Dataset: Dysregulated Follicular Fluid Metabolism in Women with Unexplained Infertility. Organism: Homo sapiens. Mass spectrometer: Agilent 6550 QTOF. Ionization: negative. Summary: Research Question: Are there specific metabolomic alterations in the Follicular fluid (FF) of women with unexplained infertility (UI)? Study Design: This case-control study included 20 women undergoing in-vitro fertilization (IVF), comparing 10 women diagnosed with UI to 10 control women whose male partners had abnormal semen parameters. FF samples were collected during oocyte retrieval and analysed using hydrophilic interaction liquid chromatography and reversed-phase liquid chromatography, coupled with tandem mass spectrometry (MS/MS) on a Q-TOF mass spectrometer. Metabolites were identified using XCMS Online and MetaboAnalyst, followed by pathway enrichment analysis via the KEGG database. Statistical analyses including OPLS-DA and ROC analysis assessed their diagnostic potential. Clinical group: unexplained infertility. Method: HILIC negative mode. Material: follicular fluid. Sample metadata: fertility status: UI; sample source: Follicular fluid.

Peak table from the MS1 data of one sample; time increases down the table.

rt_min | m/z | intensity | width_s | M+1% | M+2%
0.68 | 306.9184 | 3.0e4 | 22 | - | -
0.68 | 238.9308 | 2.2e4 | 22 | - | -
0.68 | 158.9776 | 2.1e4 | 11 | - | -
0.68 | 226.9652 | 1.4e4 | 16 | - | -
0.68 | 240.9278 | 6.2e3 | 22 | - | -
0.68 | 170.9433 | 5.4e3 | 22 | - | -
0.68 | 130.9669 | 1.7e3 | 11 | - | -
0.74 | 821.8407 | 4.7e3 | 16 | - | -
0.74 | 787.8437 | 4.4e3 | 16 | - | -
0.74 | 242.9429 | 3.8e3 | 16 | - | -
0.74 | 650.8653 | 3.0e3 | 14 | - | -
0.74 | 685.8606 | 2.4e3 | 16 | - | -
0.74 | 718.8484 | 2.2e3 | 16 | - | -
0.74 | 966.8034 | 1.9e3 | 16 | - | -
0.81 | 316.9482 | 3.9e5 | 16 | 5 | 2
0.81 | 248.9605 | 3.5e5 | 16 | 4 | 1
0.81 | 384.9359 | 3.0e5 | 16 | 6 | 2
0.81 | 452.9235 | 2.7e5 | 16 | 6 | 2
0.81 | 588.8987 | 2.5e5 | 16 | 8 | 3
0.81 | 520.9109 | 2.4e5 | 16 | 7 | 3
0.81 | 112.9852 | 2.3e5 | 20 | 2 | 2
0.81 | 656.8859 | 1.3e5 | 16 | 9 | 3
0.81 | 724.8730 | 1.0e5 | 16 | 11 | -
0.81 | 792.8604 | 8.1e4 | 16 | - | -
0.81 | 180.9723 | 7.5e4 | 23 | 4 | -
0.81 | 860.8482 | 6.9e4 | 16 | - | -
0.81 | 962.8281 | 3.0e4 | 16 | - | -
0.81 | 604.8714 | 2.8e4 | 16 | - | -
0.81 | 894.8409 | 2.8e4 | 16 | - | -
0.81 | 826.8535 | 2.4e4 | 16 | - | -
0.81 | 295.1506 | 2.4e4 | 14 | - | -
0.81 | 536.8835 | 2.3e4 | 16 | - | -
0.81 | 758.8657 | 2.1e4 | 16 | - | -
0.81 | 468.8968 | 1.8e4 | 16 | - | -
0.81 | 145.0972 | 1.2e4 | 16 | - | -
0.81 | 690.8778 | 1.1e4 | 16 | - | -
0.81 | 400.9085 | 1.0e4 | 16 | - | -
0.81 | 332.9205 | 7.3e3 | 16 | - | -
0.81 | 213.0848 | 4.8e3 | 16 | - | -
0.81 | 794.8633 | 3.5e3 | 16 | - | -
